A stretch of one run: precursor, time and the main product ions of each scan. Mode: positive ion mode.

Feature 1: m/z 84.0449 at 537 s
ion at 56.0502, 312
ion at 57.0536, 223
ion at 68.0440, 16
ion at 80.0434, 14
ion at 84.0449, 999

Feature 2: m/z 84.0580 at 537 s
ion at 56.0502, 464
ion at 57.0535, 290
ion at 67.0548, 34
ion at 84.0560, 999

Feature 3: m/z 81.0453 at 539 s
ion at 54.0345, 999
ion at 65.0388, 25
ion at 79.0547, 121
ion at 81.0452, 849

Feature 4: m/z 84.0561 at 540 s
ion at 56.0502, 501
ion at 57.0536, 318
ion at 84.0560, 999

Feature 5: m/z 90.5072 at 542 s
ion at 60.9050, 52
ion at 70.0656, 81
ion at 72.0813, 999

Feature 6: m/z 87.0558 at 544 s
ion at 59.0610, 167
ion at 60.0451, 51
ion at 70.0657, 999
ion at 77.9049, 23
ion at 87.0558, 228

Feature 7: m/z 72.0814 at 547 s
ion at 53.0393, 18
ion at 54.0584, 9
ion at 55.0185, 42
ion at 55.0549, 418
ion at 57.0579, 140
ion at 70.1596, 16
ion at 70.1634, 31
ion at 72.0813, 999

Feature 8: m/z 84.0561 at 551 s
ion at 56.0502, 640
ion at 57.0535, 999
ion at 67.0548, 23
ion at 84.0562, 881

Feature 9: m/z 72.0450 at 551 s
ion at 54.0345, 24
ion at 55.0185, 76
ion at 55.0549, 999
ion at 56.0502, 24
ion at 57.0580, 273
ion at 69.5149, 187
ion at 69.5190, 68
ion at 72.0449, 382

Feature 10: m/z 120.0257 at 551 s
ion at 74.0607, 242
ion at 79.0293, 241
ion at 93.0454, 314
ion at 102.0917, 999

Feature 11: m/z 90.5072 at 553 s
ion at 70.0659, 67
ion at 72.0448, 61
ion at 72.0813, 999

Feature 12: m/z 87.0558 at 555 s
ion at 58.0658, 25
ion at 59.0610, 173
ion at 70.0657, 999
ion at 87.0557, 231

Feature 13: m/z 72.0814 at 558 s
ion at 53.0392, 13
ion at 55.0186, 34
ion at 55.0550, 404
ion at 57.0580, 96
ion at 72.0813, 999

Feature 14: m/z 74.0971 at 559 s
ion at 56.0502, 164
ion at 57.0342, 16
ion at 57.0705, 29
ion at 74.0970, 999

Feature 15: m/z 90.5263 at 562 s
ion at 59.9119, 49
ion at 72.0450, 77
ion at 72.0814, 999

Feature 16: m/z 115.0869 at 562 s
ion at 55.0549, 36
ion at 56.0502, 385
ion at 59.0373, 530
ion at 59.0611, 114
ion at 67.0297, 37
ion at 69.0706, 41
ion at 70.0657, 176
ion at 72.0815, 256
ion at 73.0766, 999
ion at 74.0604, 43
ion at 82.0530, 227
ion at 97.0764, 165
ion at 97.0842, 41
ion at 115.0868, 296

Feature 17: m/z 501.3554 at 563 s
ion at 125.9171, 23
ion at 128.0297, 21
ion at 224.1974, 24
ion at 357.2754, 27
ion at 375.2864, 672
ion at 491.8764, 25
ion at 501.3507, 999

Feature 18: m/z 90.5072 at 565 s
ion at 72.0450, 86
ion at 72.0813, 999

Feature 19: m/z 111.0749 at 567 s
ion at 57.9354, 23
ion at 68.0502, 33
ion at 70.0293, 32
ion at 70.0406, 26
ion at 70.0657, 220
ion at 78.9993, 59
ion at 83.0609, 30
ion at 88.0046, 999
ion at 97.0098, 559
ion at 98.9615, 21
ion at 106.0151, 50
ion at 111.0750, 140

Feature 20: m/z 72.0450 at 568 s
ion at 53.0393, 57
ion at 54.0345, 49
ion at 55.0185, 81
ion at 55.0550, 999
ion at 56.0502, 79
ion at 57.0580, 316
ion at 70.0454, 63
ion at 70.0658, 22
ion at 72.0450, 559

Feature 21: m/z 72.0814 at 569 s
ion at 53.0394, 9
ion at 54.0345, 18
ion at 55.0185, 30
ion at 55.0550, 384
ion at 56.0502, 19
ion at 57.0580, 106
ion at 72.0813, 999

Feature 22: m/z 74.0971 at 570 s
ion at 56.0502, 269
ion at 57.0342, 17
ion at 57.0706, 28
ion at 74.0969, 999

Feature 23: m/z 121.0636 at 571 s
ion at 80.0498, 46
ion at 81.0452, 999
ion at 93.0449, 27
ion at 94.0656, 30
ion at 106.0404, 30
ion at 121.0638, 492

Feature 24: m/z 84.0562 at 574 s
ion at 56.0502, 593
ion at 57.0535, 999
ion at 84.0563, 550

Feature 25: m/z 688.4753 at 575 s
ion at 174.1270, 32
ion at 188.1425, 38
ion at 216.1381, 121
ion at 217.1223, 45
ion at 234.1483, 41
ion at 244.1329, 164
ion at 262.1423, 37
ion at 280.1541, 32
ion at 290.1393, 34
ion at 308.1477, 41
ion at 404.2049, 110
ion at 516.3281, 118
ion at 628.4515, 98
ion at 688.4719, 999

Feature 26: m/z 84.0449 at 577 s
ion at 56.0502, 518
ion at 57.0535, 999
ion at 67.0296, 23
ion at 84.0448, 739

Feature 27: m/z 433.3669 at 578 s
ion at 55.0549, 559
ion at 57.0706, 865
ion at 69.0705, 999
ion at 71.0861, 745
ion at 81.0703, 509
ion at 83.0859, 846
ion at 97.1016, 533
ion at 99.0441, 419
ion at 111.1170, 351
ion at 151.0752, 591
ion at 155.0701, 342
ion at 167.0700, 904
ion at 391.3565, 315
ion at 433.3648, 705

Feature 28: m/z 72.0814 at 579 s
ion at 53.0393, 13
ion at 54.0345, 20
ion at 55.0185, 30
ion at 55.0549, 319
ion at 56.0502, 19
ion at 57.0580, 105
ion at 72.0813, 999

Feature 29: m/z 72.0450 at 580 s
ion at 53.0393, 38
ion at 54.0345, 50
ion at 55.0186, 78
ion at 55.0549, 999
ion at 56.0501, 52
ion at 57.0580, 325
ion at 72.0450, 484

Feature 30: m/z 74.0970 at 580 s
ion at 56.0502, 345
ion at 57.0342, 20
ion at 57.0706, 25
ion at 74.0969, 999

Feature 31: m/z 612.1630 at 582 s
ion at 73.0473, 233
ion at 91.0578, 462
ion at 114.0737, 141
ion at 223.0634, 450
ion at 225.0425, 926
ion at 227.0224, 188
ion at 266.9993, 177
ion at 268.9775, 117
ion at 281.0504, 136
ion at 283.0298, 234
ion at 285.0089, 223
ion at 297.0820, 263
ion at 299.0611, 999
ion at 355.0692, 674

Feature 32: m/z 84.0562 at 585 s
ion at 56.0502, 559
ion at 57.0535, 999
ion at 67.0297, 27
ion at 84.0562, 568

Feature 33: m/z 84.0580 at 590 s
ion at 56.0502, 576
ion at 57.0535, 999
ion at 67.0296, 30
ion at 67.0549, 24
ion at 84.0563, 569

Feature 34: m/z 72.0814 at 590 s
ion at 53.0393, 11
ion at 54.0345, 16
ion at 55.0186, 28
ion at 55.0550, 275
ion at 56.0502, 21
ion at 57.0580, 105
ion at 70.0657, 12
ion at 72.0813, 999

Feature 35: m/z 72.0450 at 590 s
ion at 53.0393, 46
ion at 54.0346, 58
ion at 55.0186, 100
ion at 55.0550, 999
ion at 56.0501, 77
ion at 57.0580, 365
ion at 70.0657, 36
ion at 72.0450, 565

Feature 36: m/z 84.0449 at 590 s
ion at 56.0502, 530
ion at 57.0535, 999
ion at 67.0295, 26
ion at 67.0548, 27
ion at 84.0449, 676

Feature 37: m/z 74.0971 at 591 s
ion at 56.0502, 540
ion at 57.0342, 31
ion at 57.0706, 24
ion at 74.0970, 999

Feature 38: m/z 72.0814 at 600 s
ion at 53.0393, 12
ion at 54.0345, 15
ion at 55.0186, 37
ion at 55.0549, 303
ion at 56.0502, 22
ion at 57.0580, 124
ion at 70.0657, 14
ion at 72.0813, 999

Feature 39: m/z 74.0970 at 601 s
ion at 56.0502, 588
ion at 57.0342, 42
ion at 57.0706, 28
ion at 74.0969, 999

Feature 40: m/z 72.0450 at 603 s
ion at 53.0393, 39
ion at 54.0346, 40
ion at 55.0186, 112
ion at 55.0550, 999
ion at 56.0502, 69
ion at 57.0580, 351
ion at 70.0657, 37
ion at 72.0449, 504

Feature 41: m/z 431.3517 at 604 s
ion at 57.0706, 251
ion at 71.0861, 165
ion at 81.0702, 117
ion at 85.1015, 82
ion at 137.0595, 173
ion at 151.0752, 380
ion at 165.0545, 135
ion at 165.0904, 108
ion at 167.0700, 999
ion at 189.0910, 106
ion at 193.0859, 82
ion at 207.1010, 151
ion at 413.3417, 84
ion at 431.3501, 649

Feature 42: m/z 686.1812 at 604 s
ion at 73.0474, 352
ion at 91.0578, 656
ion at 114.0734, 247
ion at 223.0636, 479
ion at 225.0427, 999
ion at 227.0221, 217
ion at 266.9995, 167
ion at 268.9776, 169
ion at 283.0294, 249
ion at 285.0091, 458
ion at 297.0823, 173
ion at 299.0612, 858
ion at 355.0697, 901
ion at 371.1003, 243

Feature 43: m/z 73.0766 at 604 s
ion at 56.0502, 581
ion at 73.0765, 999

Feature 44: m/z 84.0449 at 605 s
ion at 56.0502, 559
ion at 57.0535, 999
ion at 67.0296, 37
ion at 67.0548, 41
ion at 84.0448, 689

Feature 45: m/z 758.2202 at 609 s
ion at 73.0473, 488
ion at 91.0577, 911
ion at 114.0736, 346
ion at 149.0449, 297
ion at 167.0552, 414
ion at 225.0424, 302
ion at 239.0938, 226
ion at 285.0107, 141
ion at 299.0609, 999
ion at 344.9746, 186
ion at 355.0713, 149
ion at 359.0276, 290
ion at 415.0367, 152
ion at 429.0867, 160

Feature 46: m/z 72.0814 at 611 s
ion at 53.0392, 11
ion at 54.0346, 7
ion at 55.0185, 31
ion at 55.0550, 269
ion at 56.0502, 20
ion at 57.0580, 113
ion at 70.0656, 13
ion at 72.0813, 999

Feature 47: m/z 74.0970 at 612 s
ion at 56.0502, 540
ion at 57.0342, 31
ion at 57.0705, 22
ion at 74.0969, 999

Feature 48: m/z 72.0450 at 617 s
ion at 53.0393, 45
ion at 54.0345, 36
ion at 55.0185, 117
ion at 55.0549, 999
ion at 56.0501, 59
ion at 57.0580, 401
ion at 70.0657, 47
ion at 72.0449, 376

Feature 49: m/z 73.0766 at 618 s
ion at 56.0502, 541
ion at 56.0582, 76
ion at 70.6230, 35
ion at 73.0765, 999

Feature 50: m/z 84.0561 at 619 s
ion at 56.0502, 599
ion at 57.0535, 999
ion at 67.0297, 49
ion at 67.0549, 42
ion at 69.0580, 20
ion at 84.0562, 718

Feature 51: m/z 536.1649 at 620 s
ion at 73.0473, 251
ion at 91.0578, 524
ion at 114.0736, 172
ion at 149.0448, 228
ion at 167.0552, 438
ion at 225.0420, 134
ion at 266.9980, 175
ion at 281.0498, 123
ion at 283.0295, 216
ion at 299.0611, 999
ion at 344.9756, 186
ion at 359.0265, 82
ion at 415.0349, 187
ion at 503.1096, 82

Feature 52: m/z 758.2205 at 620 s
ion at 73.0473, 393
ion at 91.0577, 844
ion at 114.0735, 272
ion at 149.0446, 244
ion at 167.0552, 420
ion at 225.0426, 295
ion at 239.0945, 238
ion at 281.0500, 160
ion at 299.0609, 999
ion at 344.9756, 189
ion at 355.0687, 173
ion at 359.0273, 277
ion at 429.0877, 216
ion at 503.1071, 164

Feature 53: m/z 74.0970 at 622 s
ion at 56.0502, 490
ion at 57.0342, 39
ion at 57.0706, 22
ion at 74.0969, 999

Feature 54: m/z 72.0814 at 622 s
ion at 53.0393, 10
ion at 54.0345, 10
ion at 55.0186, 39
ion at 55.0549, 275
ion at 56.0502, 21
ion at 57.0580, 107
ion at 70.0657, 12
ion at 72.0813, 999

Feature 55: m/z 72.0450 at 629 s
ion at 53.0394, 42
ion at 54.0345, 30
ion at 55.0186, 169
ion at 55.0549, 999
ion at 56.0501, 65
ion at 57.0580, 372
ion at 70.0657, 39
ion at 72.0449, 425

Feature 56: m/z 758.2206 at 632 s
ion at 73.0474, 432
ion at 91.0577, 912
ion at 114.0735, 312
ion at 149.0447, 263
ion at 167.0553, 442
ion at 225.0425, 302
ion at 239.0946, 227
ion at 281.0502, 176
ion at 283.0297, 187
ion at 299.0610, 999
ion at 344.9759, 199
ion at 355.0693, 181
ion at 359.0278, 315
ion at 429.0881, 227

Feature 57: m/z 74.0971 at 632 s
ion at 56.0502, 386
ion at 57.0342, 29
ion at 57.0706, 17
ion at 74.0970, 999

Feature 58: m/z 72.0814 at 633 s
ion at 53.0393, 9
ion at 54.0345, 7
ion at 55.0186, 53
ion at 55.0550, 259
ion at 56.0502, 22
ion at 57.0580, 119
ion at 70.0656, 14
ion at 72.0813, 999

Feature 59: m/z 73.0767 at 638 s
ion at 56.0502, 633
ion at 56.0582, 79
ion at 73.0766, 999

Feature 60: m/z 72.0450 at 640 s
ion at 53.0394, 39
ion at 54.0346, 24
ion at 55.0186, 165
ion at 55.0550, 999
ion at 56.0502, 78
ion at 57.0580, 395
ion at 70.0658, 46
ion at 72.0450, 365

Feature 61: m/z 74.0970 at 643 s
ion at 56.0502, 349
ion at 57.0342, 22
ion at 57.0536, 7
ion at 57.0706, 17
ion at 74.0969, 999

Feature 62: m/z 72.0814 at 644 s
ion at 53.0393, 11
ion at 54.0346, 8
ion at 55.0185, 50
ion at 55.0549, 283
ion at 56.0501, 21
ion at 57.0580, 104
ion at 70.0657, 14
ion at 72.0813, 999

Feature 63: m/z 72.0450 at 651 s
ion at 53.0393, 45
ion at 54.0346, 43
ion at 55.0186, 173
ion at 55.0549, 999
ion at 56.0502, 75
ion at 57.0580, 444
ion at 70.0658, 49
ion at 72.0449, 427

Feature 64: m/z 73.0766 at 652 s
ion at 56.0502, 698
ion at 58.0612, 18
ion at 73.0765, 999

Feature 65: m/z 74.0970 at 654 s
ion at 56.0502, 329
ion at 57.0342, 22
ion at 57.0704, 15
ion at 58.0658, 8
ion at 74.0969, 999

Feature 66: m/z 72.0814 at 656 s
ion at 53.0393, 10
ion at 54.0346, 6
ion at 55.0185, 45
ion at 55.0549, 285
ion at 56.0502, 22
ion at 57.0580, 118
ion at 70.0657, 14
ion at 72.0813, 999

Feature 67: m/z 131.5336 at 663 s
ion at 54.0347, 22
ion at 56.0283, 20
ion at 69.0706, 27
ion at 72.0814, 23
ion at 86.0969, 999
ion at 91.0294, 25
ion at 105.0452, 34

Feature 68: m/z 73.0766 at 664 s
ion at 56.0502, 787
ion at 56.0582, 100
ion at 73.0765, 999

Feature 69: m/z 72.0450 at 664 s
ion at 53.0393, 43
ion at 54.0345, 31
ion at 55.0186, 251
ion at 55.0550, 999
ion at 56.0502, 73
ion at 57.0580, 425
ion at 70.0657, 58
ion at 72.0449, 484

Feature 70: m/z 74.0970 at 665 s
ion at 56.0502, 376
ion at 57.0342, 19
ion at 57.0706, 13
ion at 74.0969, 999

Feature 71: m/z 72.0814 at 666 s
ion at 53.0393, 10
ion at 54.0344, 6
ion at 55.0186, 54
ion at 55.0550, 277
ion at 56.0502, 24
ion at 57.0580, 107
ion at 70.0657, 15
ion at 72.0813, 999

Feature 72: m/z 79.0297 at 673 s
ion at 52.0189, 999
ion at 66.0345, 46
ion at 79.0295, 114

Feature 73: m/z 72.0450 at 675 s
ion at 53.0393, 43
ion at 54.0345, 25
ion at 55.0186, 205
ion at 55.0549, 999
ion at 56.0502, 85
ion at 57.0580, 434
ion at 70.0656, 46
ion at 72.0449, 370

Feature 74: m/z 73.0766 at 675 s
ion at 56.0502, 700
ion at 58.0613, 17
ion at 73.0765, 999

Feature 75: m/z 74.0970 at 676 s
ion at 56.0502, 307
ion at 57.0342, 16
ion at 57.0706, 11
ion at 74.0969, 999

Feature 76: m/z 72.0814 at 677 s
ion at 53.0393, 12
ion at 54.0346, 9
ion at 55.0186, 63
ion at 55.0550, 280
ion at 56.0502, 23
ion at 57.0580, 106
ion at 70.0658, 12
ion at 72.0813, 999

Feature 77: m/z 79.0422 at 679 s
ion at 52.0189, 999
ion at 66.0345, 43
ion at 79.0421, 136

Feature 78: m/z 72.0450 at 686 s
ion at 53.0393, 44
ion at 54.0346, 23
ion at 55.0185, 201
ion at 55.0549, 999
ion at 56.0502, 81
ion at 57.0580, 437
ion at 70.0657, 53
ion at 72.0449, 335

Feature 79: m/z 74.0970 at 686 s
ion at 56.0502, 328
ion at 57.0342, 20
ion at 57.0535, 8
ion at 57.0705, 14
ion at 74.0969, 999

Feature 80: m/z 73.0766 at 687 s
ion at 56.0502, 752
ion at 56.0582, 96
ion at 73.0765, 999

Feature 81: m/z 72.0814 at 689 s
ion at 53.0393, 12
ion at 54.0346, 11
ion at 55.0186, 70
ion at 55.0549, 279
ion at 56.0502, 22
ion at 57.0580, 120
ion at 70.0658, 14
ion at 72.0813, 999

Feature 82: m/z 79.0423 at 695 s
ion at 52.0189, 999
ion at 66.0343, 29
ion at 79.0421, 160

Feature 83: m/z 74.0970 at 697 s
ion at 56.0502, 280
ion at 57.0342, 15
ion at 57.0706, 12
ion at 59.0735, 6
ion at 74.0969, 999

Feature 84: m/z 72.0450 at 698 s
ion at 53.0394, 46
ion at 54.0346, 28
ion at 55.0186, 210
ion at 55.0550, 999
ion at 56.0502, 58
ion at 57.0580, 419
ion at 70.0658, 60
ion at 72.0450, 378

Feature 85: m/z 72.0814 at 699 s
ion at 53.0393, 11
ion at 54.0345, 8
ion at 55.0185, 71
ion at 55.0549, 293
ion at 56.0502, 22
ion at 57.0580, 118
ion at 70.0658, 14
ion at 72.0813, 999

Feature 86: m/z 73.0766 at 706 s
ion at 56.0502, 671
ion at 58.0613, 24
ion at 73.0765, 999

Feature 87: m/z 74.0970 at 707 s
ion at 56.0502, 273
ion at 57.0342, 18
ion at 57.0705, 8
ion at 58.0658, 6
ion at 74.0970, 999

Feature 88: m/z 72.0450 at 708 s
ion at 53.0393, 37
ion at 55.0186, 278
ion at 55.0550, 999
ion at 56.0502, 93
ion at 57.0580, 430
ion at 70.0657, 56
ion at 72.0450, 408

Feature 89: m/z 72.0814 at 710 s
ion at 53.0393, 11
ion at 54.0346, 9
ion at 55.0185, 78
ion at 55.0549, 286
ion at 56.0502, 22
ion at 57.0580, 117
ion at 70.0656, 14
ion at 72.0813, 999

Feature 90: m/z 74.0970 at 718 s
ion at 56.0502, 227
ion at 57.0342, 12
ion at 57.0705, 7
ion at 74.0969, 999

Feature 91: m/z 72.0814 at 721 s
ion at 53.0392, 12
ion at 54.0345, 12
ion at 55.0185, 35
ion at 55.0549, 287
ion at 56.0502, 18
ion at 57.0580, 114
ion at 70.0656, 12
ion at 72.0813, 999

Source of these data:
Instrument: Q Exactive Plus
Setting: city: Blue Springs
Extract: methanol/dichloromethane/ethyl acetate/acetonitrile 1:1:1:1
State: MO
Material: backyard soil
Method: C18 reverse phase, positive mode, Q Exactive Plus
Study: Universtiy of Oklahoma USA soils 2019
MassIVE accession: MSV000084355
